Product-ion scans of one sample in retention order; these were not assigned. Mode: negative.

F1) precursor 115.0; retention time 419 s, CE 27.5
peakList = [
    (114.9, 100),
    (71.0, 2),
    (96.8, 2),
    (86.9, 1)
]

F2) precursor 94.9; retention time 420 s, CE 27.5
peakList = [
    (94.9, 100),
    (77.0, 1)
]

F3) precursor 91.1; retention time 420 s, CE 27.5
peakList = [
    (91.0, 100),
    (71.0, 6),
    (59.1, 5),
    (88.9, 4)
]

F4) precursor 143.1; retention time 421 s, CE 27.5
peakList = [
    (143.1, 100),
    (125.1, 5),
    (99.1, 5),
    (114.8, 1),
    (100.0, 1),
    (97.1, 1),
    (80.9, 1),
    (97.9, 1)
]

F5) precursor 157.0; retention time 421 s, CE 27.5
peakList = [
    (157.0, 100),
    (113.1, 5),
    (139.1, 5),
    (110.1, 1),
    (71.0, 1),
    (138.1, 1),
    (126.8, 1),
    (95.1, 1),
    (98.9, 1),
    (128.1, 1)
]

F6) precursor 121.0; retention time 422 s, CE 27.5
peakList = [
    (121.0, 100),
    (77.0, 4),
    (93.1, 1)
]

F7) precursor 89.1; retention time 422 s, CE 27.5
peakList = [
    (89.0, 100),
    (70.9, 1)
]

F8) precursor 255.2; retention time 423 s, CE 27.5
peakList = [
    (237.0, 100),
    (255.1, 41),
    (236.0, 13),
    (246.8, 9),
    (238.0, 4),
    (193.1, 3),
    (227.3, 3),
    (195.0, 2),
    (159.0, 2),
    (211.9, 2),
    (232.9, 2),
    (210.9, 1),
    (233.8, 1),
    (161.6, 1),
    (196.9, 1)
]

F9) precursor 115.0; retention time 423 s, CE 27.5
peakList = [
    (115.1, 100),
    (70.8, 2)
]

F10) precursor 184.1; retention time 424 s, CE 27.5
peakList = [
    (139.0, 100),
    (165.1, 49),
    (88.9, 36),
    (140.0, 22),
    (141.1, 17),
    (100.9, 16),
    (96.8, 15),
    (125.1, 15),
    (109.1, 14),
    (166.1, 12),
    (69.1, 12),
    (111.1, 11),
    (113.0, 10),
    (122.9, 10),
    (153.1, 10),
    (107.0, 9),
    (155.1, 7),
    (91.8, 5)
]

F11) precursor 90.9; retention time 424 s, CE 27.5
peakList = [
    (91.0, 100),
    (59.0, 5),
    (70.9, 5),
    (88.9, 4)
]

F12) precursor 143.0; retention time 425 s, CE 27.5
peakList = [
    (143.1, 100),
    (125.0, 7),
    (99.0, 6),
    (115.0, 1),
    (111.9, 1),
    (96.9, 1)
]

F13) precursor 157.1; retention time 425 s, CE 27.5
peakList = [
    (157.0, 100),
    (139.0, 5),
    (113.1, 5),
    (127.0, 1),
    (128.1, 1)
]

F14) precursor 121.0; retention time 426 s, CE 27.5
peakList = [
    (120.9, 100),
    (77.0, 3),
    (93.0, 1)
]

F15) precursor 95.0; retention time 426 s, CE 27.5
peakList = [
    (95.0, 100),
    (94.0, 7)
]

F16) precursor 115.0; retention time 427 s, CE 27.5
peakList = [
    (115.0, 100),
    (97.1, 2),
    (71.0, 1)
]

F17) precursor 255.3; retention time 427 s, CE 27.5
peakList = [
    (236.9, 100),
    (246.1, 37),
    (255.1, 18),
    (237.8, 13),
    (211.1, 11),
    (233.0, 6),
    (239.1, 3),
    (247.1, 3),
    (211.8, 3),
    (192.1, 3),
    (208.2, 2),
    (140.2, 2),
    (226.3, 2),
    (154.0, 2),
    (193.2, 1),
    (200.1, 1),
    (209.1, 1),
    (233.7, 1)
]

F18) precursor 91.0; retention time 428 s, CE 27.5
peakList = [
    (90.8, 100),
    (70.9, 6),
    (58.9, 4),
    (89.0, 4)
]

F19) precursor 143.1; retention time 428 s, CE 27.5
peakList = [
    (143.1, 100),
    (125.0, 4),
    (99.0, 4),
    (99.9, 1),
    (98.0, 1)
]

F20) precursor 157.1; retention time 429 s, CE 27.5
peakList = [
    (157.1, 100),
    (113.0, 8),
    (138.8, 2),
    (110.9, 1),
    (94.9, 1),
    (127.1, 1),
    (138.0, 1),
    (58.9, 1)
]

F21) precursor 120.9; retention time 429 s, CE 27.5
peakList = [
    (120.9, 100),
    (77.0, 5)
]

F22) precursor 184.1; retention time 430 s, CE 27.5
peakList = [
    (139.1, 100),
    (165.1, 73),
    (141.1, 48),
    (89.1, 28),
    (108.9, 20),
    (166.1, 17),
    (100.9, 15),
    (140.1, 12),
    (184.4, 9),
    (125.0, 9),
    (153.1, 8),
    (111.0, 8),
    (57.2, 6),
    (113.0, 5),
    (59.1, 5),
    (126.9, 5),
    (107.1, 5),
    (136.9, 4)
]

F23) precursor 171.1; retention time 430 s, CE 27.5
peakList = [
    (171.1, 100),
    (127.1, 19),
    (153.0, 12),
    (126.3, 5),
    (125.0, 5),
    (154.2, 4),
    (110.9, 4),
    (109.1, 2),
    (112.8, 2),
    (96.9, 2),
    (99.0, 2),
    (152.1, 2),
    (122.9, 1),
    (143.0, 1),
    (141.1, 1),
    (140.1, 1),
    (105.9, 1)
]

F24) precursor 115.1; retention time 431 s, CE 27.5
peakList = [
    (114.9, 100),
    (97.0, 3),
    (70.9, 1)
]

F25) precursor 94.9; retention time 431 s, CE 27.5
peakList = [
    (95.0, 100),
    (94.1, 8)
]

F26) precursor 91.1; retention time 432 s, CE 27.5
peakList = [
    (90.9, 100),
    (58.9, 6),
    (71.0, 5),
    (89.0, 3)
]

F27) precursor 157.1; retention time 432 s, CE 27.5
peakList = [
    (157.0, 100),
    (113.0, 7),
    (139.0, 6),
    (112.2, 1),
    (109.0, 1),
    (99.1, 1)
]

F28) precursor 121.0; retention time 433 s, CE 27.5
peakList = [
    (120.9, 100),
    (76.9, 4),
    (93.1, 1)
]

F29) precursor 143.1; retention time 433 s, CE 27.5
peakList = [
    (143.0, 100),
    (98.9, 4),
    (125.1, 3),
    (124.3, 1),
    (116.1, 1),
    (115.1, 1),
    (112.1, 1)
]

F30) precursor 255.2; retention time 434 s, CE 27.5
peakList = [
    (236.9, 100),
    (255.0, 43),
    (246.2, 29),
    (245.1, 15),
    (237.9, 12),
    (210.4, 10),
    (247.1, 9),
    (211.2, 7),
    (233.1, 5),
    (162.1, 3),
    (195.4, 2),
    (192.0, 2),
    (109.7, 1),
    (209.1, 1),
    (228.0, 1),
    (183.0, 1),
    (142.1, 1),
    (167.1, 1)
]

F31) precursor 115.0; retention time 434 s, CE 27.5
peakList = [
    (114.9, 100),
    (97.0, 1),
    (70.9, 1)
]

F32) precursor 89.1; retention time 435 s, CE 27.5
peakList = [
    (88.9, 100),
    (88.0, 6)
]

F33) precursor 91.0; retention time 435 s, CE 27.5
peakList = [
    (91.0, 100),
    (59.1, 7),
    (71.0, 5),
    (89.0, 2)
]

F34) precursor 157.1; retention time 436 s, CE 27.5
peakList = [
    (157.1, 100),
    (113.1, 4),
    (139.0, 4),
    (85.1, 1),
    (127.1, 1),
    (86.9, 1)
]

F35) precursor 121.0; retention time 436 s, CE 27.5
peakList = [
    (120.9, 100),
    (76.9, 5)
]

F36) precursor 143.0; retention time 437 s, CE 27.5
peakList = [
    (143.1, 100),
    (99.0, 7),
    (125.1, 6),
    (98.0, 2),
    (111.0, 1),
    (81.0, 1),
    (97.1, 1),
    (115.0, 1),
    (86.1, 1),
    (99.9, 1),
    (112.9, 1)
]

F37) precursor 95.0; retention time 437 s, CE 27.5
peakList = [
    (94.9, 100),
    (93.9, 5)
]

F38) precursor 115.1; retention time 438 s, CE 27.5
peakList = [
    (114.9, 100),
    (96.8, 2),
    (71.0, 1)
]

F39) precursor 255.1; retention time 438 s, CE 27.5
peakList = [
    (236.9, 100),
    (255.4, 16),
    (246.0, 14),
    (235.9, 12),
    (211.1, 9),
    (245.0, 8),
    (232.0, 4),
    (233.2, 3),
    (192.1, 3),
    (238.7, 2),
    (120.6, 2),
    (139.1, 1)
]

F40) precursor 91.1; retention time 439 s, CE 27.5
peakList = [
    (90.9, 100),
    (71.0, 5),
    (59.0, 5),
    (88.9, 3)
]

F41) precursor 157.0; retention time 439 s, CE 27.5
peakList = [
    (157.1, 100),
    (113.1, 6),
    (139.0, 3),
    (128.9, 3),
    (95.1, 2),
    (87.0, 2),
    (127.0, 1),
    (111.2, 1),
    (112.1, 1),
    (101.0, 1)
]

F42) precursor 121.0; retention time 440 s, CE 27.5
peakList = [
    (120.9, 100),
    (76.9, 4),
    (93.0, 1)
]

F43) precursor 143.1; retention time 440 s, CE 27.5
peakList = [
    (143.0, 100),
    (99.0, 4),
    (124.9, 3),
    (97.1, 2),
    (113.0, 1),
    (81.0, 1),
    (86.9, 1),
    (98.1, 1),
    (113.9, 1)
]

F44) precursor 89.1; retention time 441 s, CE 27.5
peakList = [
    (88.9, 100),
    (88.1, 13)
]

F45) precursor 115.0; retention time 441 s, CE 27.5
peakList = [
    (114.9, 100),
    (71.0, 1)
]

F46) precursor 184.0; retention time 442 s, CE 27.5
peakList = [
    (165.0, 100),
    (139.0, 93),
    (89.0, 28),
    (155.1, 19),
    (167.0, 13),
    (141.1, 13),
    (101.0, 13),
    (166.0, 11),
    (184.3, 10),
    (73.0, 9),
    (113.1, 9),
    (126.9, 8),
    (109.0, 8),
    (157.1, 7),
    (97.1, 7),
    (93.2, 7),
    (56.9, 6),
    (154.1, 6)
]

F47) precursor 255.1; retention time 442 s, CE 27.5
peakList = [
    (237.0, 100),
    (255.1, 28),
    (238.1, 12),
    (231.9, 6),
    (235.6, 6),
    (245.6, 5),
    (234.0, 5),
    (225.3, 4),
    (211.0, 3),
    (246.6, 2),
    (209.2, 2),
    (81.1, 2),
    (233.0, 2),
    (169.1, 2),
    (224.0, 2),
    (225.9, 1)
]

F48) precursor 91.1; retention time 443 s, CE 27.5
peakList = [
    (90.9, 100),
    (71.0, 6),
    (59.0, 3),
    (88.9, 3)
]

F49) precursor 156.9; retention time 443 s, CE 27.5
peakList = [
    (157.1, 100),
    (113.1, 6),
    (139.0, 5),
    (82.8, 2),
    (112.0, 1),
    (73.2, 1),
    (110.9, 1),
    (59.0, 1),
    (99.1, 1)
]

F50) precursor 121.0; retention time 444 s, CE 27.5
peakList = [
    (120.9, 100),
    (76.9, 4)
]

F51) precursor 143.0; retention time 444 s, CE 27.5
peakList = [
    (143.0, 100),
    (99.0, 5),
    (124.9, 2),
    (97.0, 2),
    (98.2, 2),
    (114.0, 1),
    (99.9, 1),
    (114.9, 1),
    (86.9, 1)
]

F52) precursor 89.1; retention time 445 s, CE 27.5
peakList = [
    (88.9, 100),
    (59.0, 1)
]

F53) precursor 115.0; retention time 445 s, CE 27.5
peakList = [
    (115.0, 100),
    (97.1, 1),
    (70.9, 1)
]

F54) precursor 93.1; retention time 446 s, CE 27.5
peakList = [
    (92.9, 100)
]

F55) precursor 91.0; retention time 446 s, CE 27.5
peakList = [
    (91.0, 100),
    (70.8, 5),
    (59.0, 3),
    (89.0, 3)
]

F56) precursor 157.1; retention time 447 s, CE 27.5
peakList = [
    (157.0, 100),
    (113.0, 5),
    (139.1, 5),
    (111.0, 3),
    (127.1, 1),
    (100.9, 1),
    (129.2, 1),
    (140.2, 1),
    (138.0, 1),
    (71.0, 1)
]

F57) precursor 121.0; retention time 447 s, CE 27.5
peakList = [
    (120.9, 100),
    (77.0, 5),
    (93.0, 1)
]

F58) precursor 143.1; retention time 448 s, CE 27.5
peakList = [
    (143.0, 100),
    (99.0, 6),
    (125.1, 4),
    (115.1, 3),
    (124.2, 1),
    (59.1, 1),
    (97.9, 1)
]

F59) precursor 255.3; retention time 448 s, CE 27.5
peakList = [
    (237.0, 100),
    (255.0, 34),
    (246.0, 25),
    (211.0, 16),
    (246.8, 12),
    (236.2, 9),
    (238.2, 8),
    (213.9, 5),
    (198.9, 4),
    (185.0, 4),
    (228.1, 3),
    (183.2, 3),
    (207.9, 2),
    (82.6, 2),
    (192.1, 2),
    (232.9, 1),
    (99.2, 1),
    (195.4, 1)
]

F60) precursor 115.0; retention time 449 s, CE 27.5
peakList = [
    (115.1, 100),
    (71.1, 1)
]

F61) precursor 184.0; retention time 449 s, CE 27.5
peakList = [
    (165.0, 100),
    (139.0, 87),
    (141.1, 26),
    (139.9, 23),
    (155.0, 18),
    (89.0, 17),
    (108.8, 17),
    (167.1, 14),
    (69.0, 13),
    (100.9, 11),
    (124.0, 11),
    (166.0, 11),
    (87.4, 9),
    (56.8, 8),
    (127.9, 6),
    (147.0, 5),
    (136.9, 5),
    (152.9, 5)
]

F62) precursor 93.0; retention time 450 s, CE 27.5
peakList = [
    (93.0, 100),
    (72.9, 1)
]

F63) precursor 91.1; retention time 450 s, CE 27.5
peakList = [
    (91.0, 100),
    (70.9, 6),
    (58.9, 4),
    (88.9, 2)
]

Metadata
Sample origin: Rattus norvegicus
Instrument: Thermo Q Exactive Orbitrap
Material: brain tissue
Method: negative mode, reversed phase C18-PFP
This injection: chromatography: Reversed phase; ACE Excel 2 C18-PFP (100 x 2.1mm, 2um)
Study: Cocaine administration and withdrawal
